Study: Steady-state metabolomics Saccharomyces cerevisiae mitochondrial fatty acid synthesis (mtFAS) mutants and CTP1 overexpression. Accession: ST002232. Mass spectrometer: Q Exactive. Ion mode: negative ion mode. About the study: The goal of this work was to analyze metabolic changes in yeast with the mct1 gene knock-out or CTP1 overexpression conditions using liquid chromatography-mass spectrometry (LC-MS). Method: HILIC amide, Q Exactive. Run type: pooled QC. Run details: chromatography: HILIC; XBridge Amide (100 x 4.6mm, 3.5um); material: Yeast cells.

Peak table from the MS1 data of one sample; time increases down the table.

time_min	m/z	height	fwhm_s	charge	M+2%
1.66	106.045	4.0e6	3	-	-
1.66	278.116	3.7e6	2	-	-
1.66	282.111	3.1e6	1	-	-
1.66	106.037	3.0e6	2	-	-
1.66	81.046	4.1e6	2	-	-
1.69	225.089	1.5e7	1	1	9
1.69	213.089	1.5e7	1	1	-
1.69	155.037	1.5e7	1	-	-
1.69	136.052	1.4e7	3	-	-
1.69	184.063	1.3e7	1	1	-
1.69	183.068	1.2e7	1	-	-
1.69	175.063	1.2e7	1	1	-
1.69	156.057	1.2e7	1	1	34
1.69	196.063	1.2e7	1	1	-
1.69	107.025	1.2e7	1	-	-
1.69	173.047	1.2e7	1	1	-
1.69	210.079	1.1e7	1	-	-
1.69	169.052	1.1e7	1	-	-
1.69	200.094	1.1e7	1	-	-
1.69	119.025	1.0e7	1	-	-
1.69	160.052	9.9e6	1	-	-
1.69	237.089	9.9e6	1	-	-
1.69	149.047	9.8e6	1	-	-
1.69	161.047	9.6e6	1	-	-
1.69	187.063	9.5e6	1	-	-
1.69	143.036	9.2e6	1	-	-
1.69	211.074	9.0e6	1	-	-
1.69	162.067	8.9e6	1	-	-
1.69	147.031	8.8e6	1	-	-
1.69	182.047	8.7e6	1	-	-
1.69	158.047	8.7e6	1	-	-
1.69	120.021	7.9e6	1	-	-
1.69	159.031	7.8e6	1	-	-
1.69	177.078	7.3e6	3	-	-
1.69	170.047	7.2e6	1	-	-
1.69	252.100	7.1e6	1	-	-
1.69	214.073	7.0e6	1	-	-
1.69	174.079	6.9e6	1	-	-
1.69	202.074	6.7e6	1	-	-
1.69	117.021	6.6e6	1	-	-
1.69	141.021	6.5e6	1	-	-
1.69	223.074	6.3e6	1	-	-
1.69	110.036	6.2e6	3	-	-
1.69	158.036	6.0e6	1	-	-
1.69	188.058	5.8e6	1	-	-
1.69	104.026	5.7e6	1	-	-
1.69	130.046	5.7e6	1	-	-
1.69	181.052	5.3e6	1	-	-
1.69	81.046	5.2e6	2	-	-
1.69	190.073	5.2e6	1	-	-
1.69	108.021	5.2e6	1	-	-
1.69	200.058	5.2e6	1	-	-
1.69	205.073	4.9e6	3	-	-
1.69	266.116	4.9e6	1	-	-
1.69	135.068	4.7e6	1	-	-
1.69	144.044	4.5e6	1	-	-
1.69	185.047	4.4e6	1	-	-
1.69	197.083	4.4e6	1	1	46
1.69	162.079	4.4e6	1	-	-
1.69	264.100	4.4e6	1	-	-
1.69	195.068	4.2e6	1	-	-
1.69	164.047	4.2e6	2	-	-
1.69	132.021	4.2e6	1	-	-
1.69	134.060	4.2e6	3	-	-
1.69	160.063	4.1e6	1	-	-
1.69	199.063	4.0e6	1	-	-
1.69	117.046	4.0e6	1	-	-
1.69	187.074	3.9e6	1	-	-
1.69	238.085	3.9e6	1	-	-
1.69	172.052	3.9e6	1	-	-
1.69	255.100	3.8e6	1	-	-
1.69	226.073	3.8e6	1	-	-
1.69	229.084	3.6e6	1	-	-
1.69	135.031	3.6e6	1	-	-
1.69	146.047	3.6e6	1	-	-
1.69	241.084	3.5e6	1	-	-
1.69	243.100	3.5e6	1	-	-
1.69	201.089	3.5e6	1	-	-
1.69	148.063	3.4e6	1	-	-
1.69	144.020	3.4e6	1	-	-
1.69	212.058	3.4e6	1	-	-
1.69	249.089	3.4e6	1	-	-
1.69	119.037	3.3e6	1	-	-
1.69	118.005	3.2e6	1	-	-
1.69	208.063	3.2e6	1	-	-
1.69	222.078	3.2e6	1	-	-
1.69	235.074	3.1e6	1	-	-
1.69	129.046	3.1e6	3	-	-
1.69	123.020	3.0e6	4	-	-
1.69	135.020	2.9e6	3	-	-
1.69	197.058	2.9e6	1	-	-
1.69	253.084	2.9e6	3	-	-
1.69	213.078	2.8e6	2	-	-
1.69	305.127	2.8e6	1	-	-
1.69	102.010	2.8e6	1	-	-
1.69	134.895	7.5e6	2	-	-
1.69	379.216	4.0e6	3	-	-
1.69	176.083	3.2e6	1	-	-
1.69	214.110	3.0e6	1	-	-
1.70	915.600	8.5e6	3	1	19
1.71	120.021	8.8e6	1	-	-
1.71	82.030	7.0e6	1	-	-
1.71	141.021	5.4e6	1	-	-
1.71	81.046	4.2e6	1	-	-
1.71	144.044	3.6e6	1	-	-
1.71	118.005	3.2e6	1	-	-
1.72	678.297	1.5e7	2	1	-
1.72	681.296	8.4e6	2	-	-
1.73	447.134	7.6e6	3	-	-
1.73	697.291	4.1e6	5	1	11
1.73	199.007	3.6e6	3	-	-
1.73	679.319	3.1e6	3	-	-
1.74	225.089	1.5e7	1	1	-
1.74	184.063	1.5e7	1	1	-
1.74	196.063	1.3e7	1	1	-
1.74	169.052	1.2e7	1	1	-
1.74	173.047	1.2e7	1	-	-
1.74	182.047	1.2e7	1	-	-
1.74	237.089	1.1e7	2	1	-
1.74	93.010	1.1e7	1	-	-
1.74	120.021	1.0e7	1	-	-
1.74	147.031	1.0e7	1	-	-
1.74	143.036	1.0e7	1	-	-
1.74	119.025	9.9e6	1	-	-
1.74	161.047	9.8e6	1	-	-
1.74	158.047	9.3e6	1	-	-
1.74	149.047	8.8e6	1	-	-
1.74	211.074	8.6e6	1	-	-
1.74	214.073	8.4e6	1	-	-
1.74	159.031	8.3e6	1	-	-
1.74	141.021	8.3e6	1	-	-
1.74	223.074	7.3e6	1	-	-
1.74	117.021	7.2e6	1	-	-
1.74	108.021	5.9e6	1	-	-
1.74	181.052	5.7e6	1	-	-
1.74	200.058	5.4e6	1	-	-
1.74	158.036	5.2e6	1	-	-
1.74	130.046	4.9e6	1	-	-
1.74	199.063	4.7e6	1	-	-
1.74	195.068	4.6e6	1	-	-
1.74	132.021	4.6e6	1	-	-
1.74	144.020	4.5e6	1	-	-
1.74	187.074	4.5e6	1	-	-
1.74	144.044	4.4e6	1	-	-
1.74	226.073	3.9e6	2	-	-
1.74	238.085	3.9e6	1	-	-
1.74	118.005	3.9e6	1	-	-
1.74	197.058	3.9e6	1	-	-
1.74	124.015	3.8e6	1	-	-
1.74	212.058	3.5e6	1	-	-
1.74	111.020	3.4e6	1	-	-
1.74	235.074	3.4e6	1	-	-
1.74	253.084	3.2e6	2	-	-
1.74	208.063	3.2e6	1	-	-
1.74	102.010	3.1e6	1	-	-
1.74	167.036	2.9e6	1	-	-
1.74	89.015	1.5e7	1	-	-
1.74	107.025	1.2e7	1	-	-
1.74	170.047	7.8e6	1	-	-
1.74	115.030	7.7e6	1	-	-
1.74	82.030	6.7e6	1	-	-
1.74	104.026	5.1e6	1	-	-
1.74	81.046	4.2e6	5	-	-
1.74	146.047	4.1e6	1	-	-
1.74	135.031	3.5e6	1	-	-
1.74	99.020	3.2e6	1	-	-
1.74	129.034	2.9e6	2	-	-
1.74	137.036	2.8e6	1	-	-
1.74	176.047	2.8e6	2	-	-
1.75	671.268	3.0e6	4	-	-
1.75	656.425	6.1e6	4	1	-
1.75	682.299	3.3e6	2	-	-
1.75	697.319	3.0e6	5	-	-
1.76	473.282	3.5e6	6	-	-
1.76	655.422	1.4e7	4	-	-
1.77	82.030	4.6e6	2	-	-
1.80	277.144	3.5e6	3	1	-
1.80	313.217	4.5e6	3	1	-
1.80	373.045	3.0e6	3	-	-
1.80	91.022	4.9e6	4	-	-
1.80	279.233	3.7e6	4	-	-
1.81	155.037	1.1e7	2	-	-
1.81	182.047	7.5e6	2	-	-
1.81	82.030	6.0e6	2	-	-
1.81	117.021	5.4e6	2	-	-
1.81	108.021	4.2e6	2	-	-
1.81	146.056	3.5e6	2	-	-
1.81	212.058	3.1e6	2	-	-
1.81	118.005	2.8e6	2	-	-
1.82	158.036	4.1e6	2	-	-
1.82	185.047	3.3e6	2	-	-
1.82	132.021	3.2e6	2	-	-
1.82	89.015	1.2e7	2	-	-
1.82	120.021	6.0e6	2	-	-
1.82	141.021	5.5e6	1	-	-
1.82	159.031	5.4e6	2	-	-
1.82	170.047	4.8e6	2	-	-
1.83	136.892	1.0e7	2	-	-
1.83	126.905	4.2e6	1	-	-
1.83	84.951	3.6e6	1	-	-
1.83	211.134	2.9e6	4	-	-
1.84	433.155	9.2e6	2	1	-
1.84	630.485	3.0e6	2	1	-
1.84	417.322	1.2e7	2	1	-
1.84	389.291	6.1e6	3	1	-
1.84	279.124	5.7e6	5	-	-
1.84	417.251	4.0e6	3	1	-
1.84	224.027	3.1e6	4	-	-
1.84	420.250	3.1e6	3	-	-
1.85	150.067	5.8e6	2	-	-
1.86	351.185	1.2e7	2	1	-
1.86	513.122	4.7e6	1	-	-
1.86	613.338	4.1e6	1	1	-
1.86	82.030	4.1e6	2	-	-
1.86	269.212	1.5e7	3	1	-
1.86	669.437	1.4e7	4	1	-
1.86	239.060	9.9e6	4	-	-
1.86	110.958	3.4e6	2	-	-
1.86	421.272	2.9e6	4	-	-
1.86	672.138	2.8e6	3	-	-
1.87	82.954	1.3e7	1	-	-
1.87	136.892	6.7e6	2	-	-
1.87	110.976	5.2e6	2	-	-
1.87	117.929	4.2e6	2	-	-
1.87	126.905	3.3e6	1	-	-
1.87	135.971	2.9e6	2	-	-
1.88	313.238	1.4e7	3	1	-
1.88	668.425	7.7e6	4	-	-
1.88	445.187	3.2e6	4	-	-
1.88	641.405	2.8e6	3	1	-
1.89	82.030	4.4e6	1	-	-
1.89	134.895	1.5e7	1	-	-
1.89	82.954	1.2e7	2	-	-
1.89	84.951	5.7e6	1	-	-
1.89	136.892	4.9e6	1	-	-
1.89	194.906	4.6e6	1	-	-
1.89	199.007	2.9e6	3	-	-
1.90	451.170	5.2e6	6	-	-
1.91	271.228	7.6e6	3	1	-
1.91	335.152	6.8e6	3	2	-
1.92	450.153	9.0e6	5	-	-
1.93	429.189	1.2e7	5	1	-
1.93	433.317	4.1e6	4	1	-
1.93	448.174	3.4e6	4	-	-
1.93	432.189	3.0e6	4	-	-
1.93	422.158	2.8e6	3	-	-
1.93	120.021	5.2e6	1	-	-
1.93	108.021	4.2e6	1	-	-
1.93	117.021	3.2e6	1	-	-
1.94	355.168	1.2e7	3	1	-
1.94	421.155	1.2e7	3	-	-
1.94	199.170	8.2e6	3	1	-
1.94	423.152	3.5e6	3	-	-
1.95	243.196	5.6e6	3	1	-
1.96	236.105	8.4e6	3	1	-
1.96	149.061	7.1e6	17	-	-
1.96	221.155	4.6e6	4	1	-
1.97	89.015	8.9e6	1	-	-
1.97	82.030	5.3e6	1	-	-
1.97	147.031	4.8e6	2	-	-
1.97	117.021	3.6e6	1	-	-
1.97	155.037	6.3e6	1	-	-
1.98	282.104	1.1e7	4	1	-
1.98	403.189	8.5e6	3	1	-
1.99	395.244	1.3e7	3	1	-
1.99	144.046	1.4e7	3	1	25
2.00	134.895	1.5e7	1	-	-
2.00	441.337	8.3e6	3	1	-
2.00	136.892	4.6e6	1	-	-
2.00	215.165	2.9e6	3	-	-
2.00	150.067	6.9e6	6	-	-
2.00	82.030	4.9e6	1	-	-
2.00	108.021	4.9e6	1	-	-
2.00	104.026	4.8e6	2	-	-
2.00	170.047	4.6e6	3	-	-
2.00	117.021	4.5e6	1	-	-
2.00	141.021	3.3e6	3	-	-
2.00	264.100	3.2e6	2	-	-
2.00	222.079	2.9e6	1	-	-
2.01	489.213	3.1e6	4	-	-
2.01	106.045	3.0e6	2	-	-
2.04	287.223	5.7e6	3	-	-
2.04	629.169	3.0e6	3	1	-
2.05	157.124	9.4e6	2	-	-
2.05	209.155	3.5e6	3	-	-
2.07	134.895	1.2e7	2	-	-
2.07	180.842	5.7e6	2	-	-
2.07	108.057	5.4e6	4	-	-
2.07	178.844	5.3e6	2	-	-
2.07	136.892	3.9e6	2	-	-
2.07	239.105	3.7e6	3	-	-
2.07	188.094	3.4e6	5	-	-
2.07	162.079	3.1e6	4	-	-
2.07	135.068	2.8e6	3	-	-
2.07	144.057	1.4e7	2	-	-
2.07	92.026	1.4e7	2	1	-
2.07	198.079	1.4e7	3	-	-
2.07	147.068	1.3e7	2	1	-
2.07	148.052	1.3e7	2	-	-
2.07	116.026	1.3e7	2	-	-
2.07	90.010	1.3e7	1	-	-
2.07	213.090	1.1e7	3	1	-
2.07	146.036	1.1e7	2	-	-
2.07	122.036	1.0e7	2	-	-
2.07	225.089	1.0e7	2	-	-
2.07	136.052	9.5e6	2	1	-
2.07	89.015	9.1e6	1	-	-
2.07	184.063	8.8e6	2	1	-
2.07	150.067	8.6e6	2	-	-
2.07	210.079	8.5e6	3	-	-
2.07	183.068	8.4e6	4	1	18
2.07	175.063	8.3e6	4	1	-
2.07	107.025	8.3e6	2	-	-
2.07	173.083	8.2e6	4	-	-
2.07	155.037	8.0e6	1	-	-
2.07	196.063	7.9e6	2	-	-
2.07	156.057	7.2e6	2	1	34
2.07	185.083	7.2e6	4	1	19
2.07	173.047	7.0e6	2	-	-
2.07	96.057	6.8e6	4	-	-
2.07	169.052	6.8e6	2	-	-
2.07	200.094	6.4e6	3	1	-
2.07	187.063	6.4e6	4	1	-
2.07	82.030	6.1e6	1	-	-
2.07	149.047	6.0e6	2	-	-
2.07	211.074	5.8e6	2	-	-
2.07	119.025	5.8e6	2	-	-
2.07	161.084	5.7e6	4	-	-
2.07	106.045	5.7e6	2	-	-
2.07	177.078	5.7e6	3	-	-
2.07	161.047	5.7e6	2	-	-
2.07	158.047	5.7e6	1	-	-
2.07	182.047	5.6e6	1	-	-
2.07	95.025	5.5e6	3	-	-
2.07	212.094	5.3e6	4	-	-
2.07	202.074	5.3e6	3	-	-
2.07	143.037	5.2e6	2	-	-
2.07	170.047	4.8e6	1	-	-
2.07	120.021	4.7e6	2	-	-
2.07	147.031	4.7e6	2	-	-
2.07	223.074	4.6e6	2	-	-
2.07	110.036	4.6e6	2	-	-
2.07	214.074	4.6e6	3	-	-
2.07	159.031	4.4e6	2	-	-
2.07	81.046	4.3e6	2	-	-
2.07	201.078	4.2e6	3	-	-
2.07	174.079	4.1e6	3	-	-
2.07	190.074	3.9e6	2	-	-
2.07	199.074	3.9e6	1	-	-
2.07	181.052	3.8e6	1	-	-
2.07	205.073	3.7e6	2	-	-
2.07	158.036	3.7e6	2	-	-
2.07	134.060	3.7e6	2	-	-
2.07	228.089	3.6e6	3	-	-
2.07	227.105	3.5e6	3	-	-
2.07	134.073	3.5e6	4	-	-
2.07	117.021	3.5e6	1	-	-
2.07	104.026	3.4e6	2	-	-
2.07	130.046	3.4e6	1	-	-
2.07	216.089	3.4e6	7	-	-
2.07	200.058	3.3e6	2	-	-
2.07	188.058	3.1e6	2	-	-
2.07	187.074	3.1e6	2	-	-
2.07	195.068	3.0e6	2	-	-
2.07	160.063	2.9e6	3	-	-
2.07	141.021	2.8e6	1	-	-
2.07	164.047	2.8e6	2	-	-
2.08	108.021	3.5e6	2	-	-
2.08	315.100	6.3e6	3	1	-
2.08	313.238	4.2e6	4	1	-
2.08	144.046	2.8e6	3	-	-
2.09	89.015	1.1e7	2	-	-
2.09	117.021	3.2e6	2	-	-
2.09	251.105	2.9e6	4	-	-
2.09	197.083	2.9e6	4	-	-
2.10	315.254	1.2e7	3	-	-
2.10	479.161	1.1e7	3	1	4
2.10	174.056	7.3e6	4	-	-
2.10	643.435	5.6e6	3	-	-
2.11	82.030	4.9e6	1	-	-
2.12	237.089	9.8e6	1	-	-
2.12	252.100	6.3e6	1	-	-
2.12	141.021	4.5e6	2	-	-
2.12	224.094	4.0e6	4	-	-
2.12	266.116	3.2e6	1	-	-
2.12	249.089	3.0e6	1	-	-
2.12	807.503	1.4e7	5	1	13
2.12	788.545	9.1e6	4	1	14
2.12	714.508	8.0e6	3	1	18
2.12	686.477	7.8e6	5	1	24
2.12	835.535	7.4e6	3	1	13
2.12	753.456	7.4e6	3	1	-
2.12	805.488	5.5e6	3	1	-
2.12	457.332	3.5e6	3	1	-
2.12	779.472	3.0e6	3	1	-
2.13	597.305	1.1e7	4	1	-
2.13	723.409	5.6e6	3	1	-
2.13	751.441	3.1e6	4	-	-
2.13	697.394	3.1e6	3	1	-
2.14	82.030	6.8e6	1	-	-
